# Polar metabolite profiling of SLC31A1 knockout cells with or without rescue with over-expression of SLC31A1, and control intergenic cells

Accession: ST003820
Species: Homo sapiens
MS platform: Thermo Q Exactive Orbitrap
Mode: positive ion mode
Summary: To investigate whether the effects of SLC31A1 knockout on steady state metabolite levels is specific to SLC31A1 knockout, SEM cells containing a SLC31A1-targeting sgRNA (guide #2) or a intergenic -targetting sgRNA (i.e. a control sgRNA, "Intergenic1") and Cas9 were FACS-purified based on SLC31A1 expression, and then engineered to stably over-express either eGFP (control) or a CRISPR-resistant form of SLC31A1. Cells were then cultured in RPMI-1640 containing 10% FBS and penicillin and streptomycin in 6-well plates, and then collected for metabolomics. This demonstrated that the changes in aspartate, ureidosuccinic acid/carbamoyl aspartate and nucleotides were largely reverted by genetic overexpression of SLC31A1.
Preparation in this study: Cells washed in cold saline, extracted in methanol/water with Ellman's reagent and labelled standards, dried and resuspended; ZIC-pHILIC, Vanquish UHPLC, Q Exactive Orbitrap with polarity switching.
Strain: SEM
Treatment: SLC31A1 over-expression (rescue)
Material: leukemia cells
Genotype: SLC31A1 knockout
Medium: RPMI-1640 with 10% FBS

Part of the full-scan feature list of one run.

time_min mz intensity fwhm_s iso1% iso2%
6.92 528.257 4.5e5 11 - -
6.92 317.226 4.5e5 6 - -
6.92 244.142 3.9e5 6 - -
6.92 261.121 3.9e5 30 - -
6.92 269.100 3.5e5 10 - -
6.92 366.076 3.3e5 11 - -
6.92 257.054 2.7e5 8 - -
6.95 280.139 3.3e6 8 11 -
6.95 436.170 1.6e6 6 - -
6.95 400.210 1.0e6 8 - -
6.95 458.125 8.3e5 10 - -
6.95 410.969 7.2e5 8 - -
6.95 245.113 6.4e5 19 - -
6.95 260.149 4.9e5 10 - -
6.95 128.071 4.3e5 16 - -
6.95 499.179 3.5e5 6 - -
6.95 391.244 3.1e5 6 - -
6.95 361.197 2.8e5 24 - -
6.95 269.149 2.4e5 6 - -
6.95 217.155 2.1e5 27 - -
6.98 284.134 3.1e6 8 - -
6.98 253.129 2.4e6 8 - -
6.98 270.155 2.2e6 8 - -
6.98 135.055 1.7e6 8 - -
6.98 262.129 1.6e6 10 - -
6.98 251.124 1.5e6 8 - -
6.98 219.134 1.4e6 27 - -
6.98 275.110 1.3e6 8 - -
6.98 289.090 1.3e6 8 - -
6.98 542.237 1.3e6 10 27 -
6.98 285.145 1.1e6 6 - -
6.98 377.049 1.1e6 6 - -
6.98 371.193 1.0e6 8 - -
6.98 267.108 1.0e6 10 - -
6.98 261.088 9.6e5 6 - -
6.98 230.113 9.5e5 14 - -
6.98 249.108 9.1e5 8 - -
6.98 229.118 8.2e5 17 - -
6.98 556.252 7.8e5 10 - -
6.98 347.182 7.4e5 11 - -
6.98 653.105 6.7e5 8 - -
6.98 218.102 6.3e5 11 - -
6.98 236.113 6.0e5 13 - -
6.98 250.128 5.8e5 6 - -
6.98 383.229 5.7e5 16 - -
6.98 367.198 5.1e5 8 - -
6.98 180.077 5.0e5 10 - -
6.98 247.165 5.0e5 8 - -
6.98 216.087 4.9e5 13 - -
6.98 312.165 4.7e5 8 - -
6.98 181.061 4.3e5 10 - -
6.98 267.098 4.3e5 6 - -
6.98 284.161 4.2e5 11 - -
6.98 231.170 4.2e5 8 - -
6.98 233.113 4.0e5 19 - -
6.98 343.100 4.0e5 6 - -
6.98 206.102 4.0e5 19 - -
6.98 230.102 3.9e5 16 - -
6.98 240.098 3.7e5 11 - -
6.98 142.086 3.6e5 19 - -
6.98 242.139 3.6e5 16 - -
6.98 250.051 3.6e5 11 - -
6.98 232.118 3.5e5 16 - -
6.98 246.108 3.4e5 14 - -
6.98 232.082 3.4e5 13 - -
6.98 170.081 3.3e5 14 - -
6.98 257.113 3.3e5 16 - -
6.98 198.124 3.3e5 18 - -
6.98 263.124 2.9e5 11 - -
6.98 195.076 2.8e5 18 - -
6.98 494.224 2.7e5 8 - -
6.98 210.076 2.7e5 6 - -
6.98 317.171 2.6e5 16 - -
6.98 208.118 2.6e5 53 - -
6.98 241.118 2.5e5 19 - -
6.98 197.054 2.3e5 8 - -
7.00 345.202 3.7e6 13 14 -
7.00 205.118 3.6e6 8 - -
7.00 222.097 2.6e6 8 - -
7.00 213.087 2.6e6 11 - -
7.00 186.076 2.3e6 10 - -
7.00 162.076 2.1e6 13 - -
7.00 185.056 1.9e6 13 - -
7.00 267.065 1.8e6 8 - -
7.00 172.060 1.7e6 10 - -
7.00 153.066 1.7e6 10 - -
7.00 184.072 1.6e6 10 - -
7.00 169.061 1.5e6 11 - -
7.00 215.066 1.5e6 19 - -
7.00 228.098 1.4e6 10 - -
7.00 217.118 1.4e6 38 - -
7.00 154.050 1.4e6 8 - -
7.00 559.999 1.3e6 8 - -
7.00 258.109 1.3e6 10 - -
7.00 280.090 1.3e6 8 - -
7.00 245.077 1.3e6 14 - -
7.00 148.050 1.2e6 6 - -
7.00 227.064 1.2e6 10 - -
7.00 209.067 1.1e6 8 - -
7.00 212.059 8.4e5 6 - -
7.00 205.082 8.3e5 11 - -
7.00 183.077 8.2e5 13 - -
7.00 243.097 7.8e5 14 - -
7.00 119.016 7.4e5 6 - -
7.00 234.097 7.4e5 8 - -
7.00 245.993 7.0e5 6 - -
7.00 214.082 6.9e5 10 - -
7.00 215.103 6.5e5 27 - -
7.00 138.055 6.4e5 10 - -
7.00 84.044 6.2e5 33 - -
7.00 107.060 5.9e5 14 - -
7.00 259.093 5.6e5 11 - -
7.00 174.076 5.5e5 17 - -
7.00 196.072 5.5e5 14 - -
7.00 256.093 5.1e5 8 - -
7.00 561.995 5.1e5 6 - -
7.00 148.060 4.9e5 11 - -
7.00 298.186 4.9e5 8 - -
7.00 284.113 4.7e5 6 - -
7.00 248.113 4.4e5 11 - -
7.00 184.061 4.4e5 14 - -
7.00 226.082 4.2e5 11 - -
7.00 230.066 4.1e5 11 - -
7.00 176.038 4.1e5 10 - -
7.00 231.061 3.8e5 8 - -
7.00 242.113 3.6e5 22 - -
7.00 293.023 3.5e5 6 - -
7.00 220.082 3.4e5 19 - -
7.00 202.071 3.4e5 29 - -
7.00 327.166 3.3e5 8 - -
7.00 336.065 3.3e5 10 - -
7.00 237.087 3.1e5 14 - -
7.00 273.072 3.0e5 10 - -
7.00 74.024 3.0e5 13 - -
7.00 244.118 3.0e5 27 - -
7.00 196.060 2.9e5 16 - -
7.00 289.139 2.8e5 13 - -
7.00 216.098 2.7e5 19 - -
7.00 272.124 2.6e5 8 - -
7.00 112.099 2.5e5 16 - -
7.00 218.114 2.5e5 10 - -
7.00 301.049 2.5e5 8 - -
7.00 273.108 2.4e5 17 - -
7.00 264.108 2.3e5 102 - -
7.00 243.134 2.2e5 11 - -
7.00 289.103 2.1e5 14 - -
7.00 194.092 2.1e5 17 - -
7.00 290.160 2.1e5 6 - -
7.00 275.124 2.0e5 19 - -
7.03 130.086 3.3e6 17 7 -
7.03 231.097 1.6e6 14 - -
7.03 261.145 1.5e6 11 - -
7.03 114.055 1.1e6 11 - -
7.03 121.040 1.1e6 8 - -
7.03 201.051 9.5e5 10 - -
7.03 160.060 5.5e5 13 - -
7.03 288.203 4.2e5 19 - -
7.03 188.055 4.1e5 10 - -
7.03 355.102 3.8e5 8 - -
7.03 126.055 3.6e5 16 - -
7.03 528.221 3.5e5 17 - -
7.03 303.082 3.1e5 11 - -
7.03 197.092 2.6e5 19 - -
7.03 254.114 2.4e5 16 - -
7.03 274.140 2.4e5 13 - -
7.03 190.071 2.0e5 40 - -
7.06 339.128 2.2e6 11 13 -
7.06 147.076 1.1e6 16 - -
7.06 132.066 6.2e5 22 - -
7.06 228.123 6.1e5 14 - -
7.06 195.123 5.6e5 10 - -
7.06 200.128 4.5e5 27 - -
7.06 170.056 4.3e5 8 - -
7.06 160.133 3.7e5 22 - -
7.06 236.077 3.6e5 10 - -
7.06 212.103 3.5e5 40 - -
7.06 158.045 3.2e5 24 - -
7.06 109.076 3.2e5 19 - -
7.06 275.087 2.9e5 13 - -
7.06 373.281 2.8e5 16 - -
7.06 198.112 2.7e5 76 - -
7.06 167.081 2.6e5 106 - -
7.06 203.066 2.5e5 13 - -
7.06 230.139 2.3e5 16 - -
7.06 175.098 2.2e5 14 - -
7.08 194.048 1.3e6 22 - -
7.08 98.071 9.6e5 10 - -
7.08 137.082 8.2e5 11 - -
7.08 134.081 7.6e5 29 - -
7.08 172.108 6.0e5 19 - -
7.08 442.184 5.5e5 21 - -
7.08 246.134 5.4e5 14 - -
7.08 151.098 5.3e5 13 - -
7.08 207.124 5.0e5 88 - -
7.08 214.119 4.0e5 59 - -
7.08 123.066 3.6e5 11 - -
7.08 284.197 3.4e5 10 - -
7.08 309.065 3.3e5 11 - -
7.08 144.102 3.0e5 21 - -
7.08 377.167 2.9e5 6 - -
7.08 128.107 2.9e5 17 - -
7.08 245.186 2.8e5 24 - -
7.08 196.108 2.7e5 37 - -
7.08 199.108 2.7e5 16 - -
7.08 120.102 2.7e5 16 - -
7.08 112.051 2.6e5 11 - -
7.08 127.087 2.4e5 13 - -
7.08 148.087 2.4e5 13 - -
7.08 149.082 2.3e5 11 - -
7.08 177.087 2.2e5 10 - -
7.08 145.097 2.1e5 11 - -
7.11 111.055 2.8e6 16 - -
7.11 317.146 2.6e6 11 12 -
7.11 320.145 2.1e6 10 - -
7.11 261.108 1.7e6 27 11 -
7.11 182.048 1.3e6 11 - -
7.11 73.076 1.3e6 30 - -
7.11 255.038 1.1e6 10 - -
7.11 348.176 7.4e5 11 - -
7.11 294.054 6.1e5 99 - -
7.11 118.082 5.1e5 8 - -
7.11 217.071 5.0e5 10 - -
7.11 455.139 4.3e5 8 - -
7.11 371.054 3.9e5 13 - -
7.11 125.082 3.7e5 19 - -
7.11 346.161 3.7e5 6 - -
7.11 171.089 3.6e5 13 - -
7.11 275.135 3.6e5 11 - -
7.11 171.040 3.4e5 14 - -
7.11 290.171 3.1e5 6 - -
7.11 332.134 2.9e5 13 - -
7.11 234.108 2.8e5 10 - -
7.11 387.187 2.7e5 6 - -
7.11 150.076 2.6e5 14 - -
7.11 224.092 2.1e5 13 - -
7.13 128.082 2.4e6 14 - -
7.13 289.176 2.2e6 21 16 -
7.13 223.075 1.3e6 16 - -
7.13 118.091 5.2e5 10 - -
7.13 218.079 4.8e5 8 - -
7.13 159.113 4.7e5 13 - -
7.13 198.055 4.7e5 21 - -
7.13 200.164 2.3e5 14 - -
7.13 165.127 2.2e5 8 - -
7.16 304.150 3.8e6 10 12 -
7.16 187.108 2.5e6 17 9 -
7.16 336.140 2.0e6 11 - -
7.16 123.097 1.3e6 13 - -
7.16 140.034 4.4e5 10 - -
7.16 178.107 4.2e5 16 - -
7.16 96.081 3.8e5 14 - -
7.16 144.987 3.7e5 10 - -
7.19 338.159 1.6e6 10 - -
7.19 146.081 1.6e6 14 - -
7.19 139.123 1.4e6 67 - -
7.19 224.113 1.3e6 21 - -
7.19 282.083 9.6e5 11 - -
7.19 204.087 6.5e5 35 - -
7.19 206.988 3.3e5 11 - -
7.19 172.072 3.0e5 17 - -
7.19 103.039 2.9e5 11 - -
7.19 243.207 2.7e5 22 - -
7.19 154.044 2.4e5 16 - -
7.21 255.134 3.2e5 40 - -
7.21 142.123 2.5e5 19 - -
7.21 278.123 2.2e5 8 - -
7.24 75.076 1.7e6 5 - -
7.24 172.116 7.3e5 56 - -
7.24 152.047 6.9e5 75 - -
7.24 330.131 6.0e5 13 - -
7.24 220.129 2.7e5 10 - -
7.27 192.087 2.0e6 14 9 -
7.27 284.099 2.8e5 16 - -
7.27 90.091 2.6e5 22 - -
7.27 140.126 2.5e5 19 - -
7.29 303.191 3.8e6 24 15 -
7.29 116.103 1.5e6 8 13 -
7.29 116.056 8.5e5 6 - -
7.29 197.053 3.9e5 10 - -
7.29 501.390 3.4e5 17 - -
7.29 299.119 2.5e5 13 - -
7.32 137.034 1.4e6 13 - -
7.32 244.094 6.9e5 17 - -
7.32 310.176 5.4e5 27 - -
7.32 204.159 4.8e5 16 - -
7.32 142.134 4.7e5 75 - -
7.32 260.197 4.4e5 32 - -
7.32 354.202 3.4e5 24 - -
7.32 169.097 3.2e5 27 - -
7.32 116.092 2.9e5 14 - -
7.32 207.626 2.2e5 16 - -
7.32 101.107 2.1e5 22 - -
7.35 116.065 3.6e6 24 - -
7.35 116.077 2.1e6 24 - -
7.35 116.084 1.4e6 14 - -
7.35 116.057 1.0e6 10 - -
7.35 469.400 2.5e5 21 - -
7.35 98.060 2.1e5 16 - -
7.37 331.223 2.8e6 6 - -
7.37 157.097 2.7e6 22 10 13
7.37 116.104 2.3e6 17 8 -
7.37 116.064 2.0e6 16 - -
7.40 241.155 2.8e6 22 14 -
7.40 327.158 6.1e5 24 - -
7.40 221.017 4.4e5 22 - -
7.40 347.095 3.3e5 33 - -
7.40 220.093 2.0e5 14 - -
7.43 75.076 3.7e6 19 - -
7.43 116.076 3.7e6 11 - -
7.43 121.081 3.7e6 19 - -
7.43 116.037 2.7e6 13 - -
7.43 116.059 9.9e5 14 - -
7.43 219.019 9.5e5 21 - -
7.43 116.082 8.1e5 19 - -
7.43 163.111 2.7e5 16 - -
7.43 257.149 2.6e5 25 - -
7.43 122.048 2.3e5 13 - -
7.45 121.087 5.6e5 21 - -
7.45 267.064 3.8e5 14 - -
7.45 778.517 3.3e5 19 - -
7.45 174.149 3.0e5 43 - -
7.48 158.092 3.8e6 21 9 -
7.48 116.038 2.4e6 16 - -
7.48 116.105 1.7e6 13 - -
7.48 116.086 8.2e5 6 - -
7.48 160.035 2.9e5 14 - -
7.51 116.062 1.2e6 8 - -
7.51 296.191 3.6e5 19 - -
7.53 95.024 2.5e6 5 7 -
7.53 143.081 2.1e6 22 - -
7.53 122.079 1.5e6 11 - -
7.53 195.038 3.0e5 19 - -
7.53 245.186 2.7e5 18 - -
7.53 204.098 2.5e5 35 - -
7.53 288.236 2.4e5 30 - -
7.56 189.123 1.4e6 19 - -
7.56 196.072 1.0e6 21 - -
7.56 182.092 9.5e5 16 - -
7.56 122.089 4.5e5 10 - -
7.59 178.134 2.2e6 25 12 -
7.59 122.086 1.7e6 8 - -
7.59 122.076 1.2e6 13 - -
7.59 122.089 6.5e5 8 - -
7.59 172.108 5.0e5 24 - -
7.61 95.024 3.4e6 13 5 -
7.61 247.092 1.0e6 22 - -
7.61 333.169 7.9e5 13 - -
7.61 215.175 7.6e5 16 - -
7.61 202.118 5.2e5 22 - -
7.61 556.196 4.6e5 24 - -
7.61 200.059 3.9e5 13 - -
7.61 282.135 3.9e5 10 - -
7.61 226.055 3.2e5 10 - -
7.61 533.983 2.4e5 13 - -
7.61 109.076 2.2e5 21 - -
7.61 98.096 2.2e5 11 - -
7.61 556.442 2.0e5 11 - -
7.64 122.086 1.2e6 11 - -
7.64 786.165 4.3e5 19 - -
7.64 122.045 3.3e5 10 - -
7.64 138.055 2.5e5 33 - -
7.64 126.103 2.3e5 41 - -
7.64 165.113 2.1e5 49 - -
7.67 123.044 3.5e6 16 8 -
7.67 256.093 1.7e6 21 14 -
7.67 191.105 1.6e6 13 - -
7.67 122.077 1.1e6 14 - -
7.67 127.076 1.1e6 16 - -
7.67 343.234 6.1e5 14 - -
7.67 236.093 4.2e5 10 - -
7.67 121.065 3.4e5 11 - -
7.67 194.112 2.4e5 14 - -
7.67 254.971 2.3e5 14 - -
7.69 119.049 1.9e6 14 - -
7.69 147.044 1.9e6 16 11 -
7.69 184.060 1.5e6 30 - -
7.69 229.155 1.1e6 21 16 -
7.69 156.074 1.0e6 13 - -
7.69 381.137 9.3e5 30 - -
7.69 188.092 8.3e5 30 - -
7.69 123.078 6.3e5 13 - -
7.69 144.096 3.4e5 18 - -
7.69 331.186 3.4e5 33 - -
7.69 229.191 3.2e5 21 - -
7.69 223.108 2.8e5 18 - -
7.69 226.118 2.6e5 118 - -
7.69 209.102 2.5e5 6 - -
7.69 368.236 2.2e5 22 - -
7.69 230.139 2.0e5 45 - -
7.72 178.107 2.3e6 16 8 -
7.72 169.061 9.8e5 26 - -
7.72 234.097 5.5e5 24 - -
7.72 150.998 3.5e5 19 - -
7.72 266.173 3.3e5 27 - -
7.74 162.076 2.5e6 24 - -
7.74 230.102 8.5e5 19 - -
7.74 189.094 6.0e5 16 - -
7.74 133.061 3.0e5 22 - -
7.74 230.066 2.8e5 19 - -
7.74 314.736 2.4e5 19 - -
